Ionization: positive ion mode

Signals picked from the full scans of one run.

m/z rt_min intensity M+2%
485.265 5.05 1.2e4 -
147.035 5.07 4.9e3 -
288.291 5.08 2.3e4 -
236.999 5.09 5.9e3 -
272.936 5.10 7.6e3 -
215.158 5.11 4.0e4 -
535.204 5.11 2.1e4 103
126.990 5.11 4.8e3 -
318.105 5.11 1.2e4 44
130.967 5.12 2.6e4 -
254.249 5.14 2.9e4 -
272.933 5.14 7.4e3 -
214.252 5.16 2.1e4 -
231.907 5.16 6.7e3 -
348.989 5.16 6.3e3 -
350.986 5.16 5.9e3 -
237.002 5.16 4.9e3 -
134.117 5.17 5.5e3 -
373.273 5.18 9.4e3 -
355.263 5.18 6.8e3 -
256.299 5.19 6.9e3 -
419.238 5.20 4.8e3 -
627.531 5.20 5.0e3 -
142.976 5.21 3.5e4 -
230.246 5.21 2.6e4 -
255.945 5.21 1.2e4 -
158.961 5.21 1.1e4 -
228.267 5.21 5.3e3 -
184.002 5.22 1.3e4 -
239.966 5.24 7.8e3 -
218.151 5.25 5.0e3 -
238.216 5.28 6.0e3 -
272.933 5.29 7.8e3 -
231.910 5.29 6.4e3 -
298.274 5.32 1.0e4 -
174.127 5.32 2.0e4 -
320.255 5.32 5.8e3 -
236.999 5.32 5.2e3 -
324.234 5.34 1.1e4 -
272.936 5.38 7.4e3 -
237.002 5.38 5.0e3 -
185.114 5.39 7.0e3 -
437.193 5.41 2.1e4 4
141.000 5.41 1.1e4 -
415.210 5.41 6.7e3 -
268.264 5.43 9.7e3 -
429.368 5.43 2.3e4 -
346.197 5.44 1.8e4 -
346.201 5.45 1.5e4 -
325.137 5.45 7.2e3 -
159.076 5.45 6.9e3 -
459.465 5.45 2.7e4 -
238.112 5.45 2.5e4 -
307.129 5.45 6.3e3 -
230.122 5.45 5.2e3 -
236.999 5.46 5.3e3 -
466.282 5.47 5.0e3 -
272.933 5.48 7.0e3 -
348.325 5.49 8.8e3 -
337.232 5.49 5.2e3 -
302.305 5.50 3.4e4 -
293.210 5.50 5.5e3 -
468.309 5.50 3.3e4 -
253.633 5.50 8.4e3 -
457.231 5.51 9.8e3 -
225.090 5.51 4.9e3 -
298.044 5.51 3.5e4 -
362.890 5.51 2.3e4 -
188.919 5.51 1.3e4 -
318.879 5.51 1.2e4 -
231.907 5.51 6.7e3 -
167.012 5.52 1.5e4 -
539.209 5.52 1.1e4 -
318.298 5.53 1.2e4 -
215.092 5.54 5.4e3 -
531.272 5.54 4.9e3 -
272.200 5.55 1.8e4 -
459.380 5.55 7.6e3 -
256.168 5.55 4.9e3 -
239.966 5.56 8.6e3 -
255.945 5.57 1.1e4 -
627.533 5.58 5.0e3 -
455.381 5.58 8.5e3 -
492.307 5.58 6.7e3 -
455.386 5.59 9.2e3 -
346.311 5.60 3.0e4 6
426.261 5.60 8.3e3 -
175.133 5.61 6.6e3 -
382.315 5.62 1.3e4 -
321.130 5.62 5.2e3 -
262.637 5.62 1.2e4 -
149.059 5.62 6.2e3 -
569.249 5.62 5.9e3 -
490.290 5.63 3.7e4 -
468.527 5.63 2.0e4 -
552.261 5.63 1.8e4 7
295.606 5.63 1.1e4 -
450.295 5.63 5.1e3 -
237.002 5.63 4.9e3 -
263.201 5.64 2.2e4 -
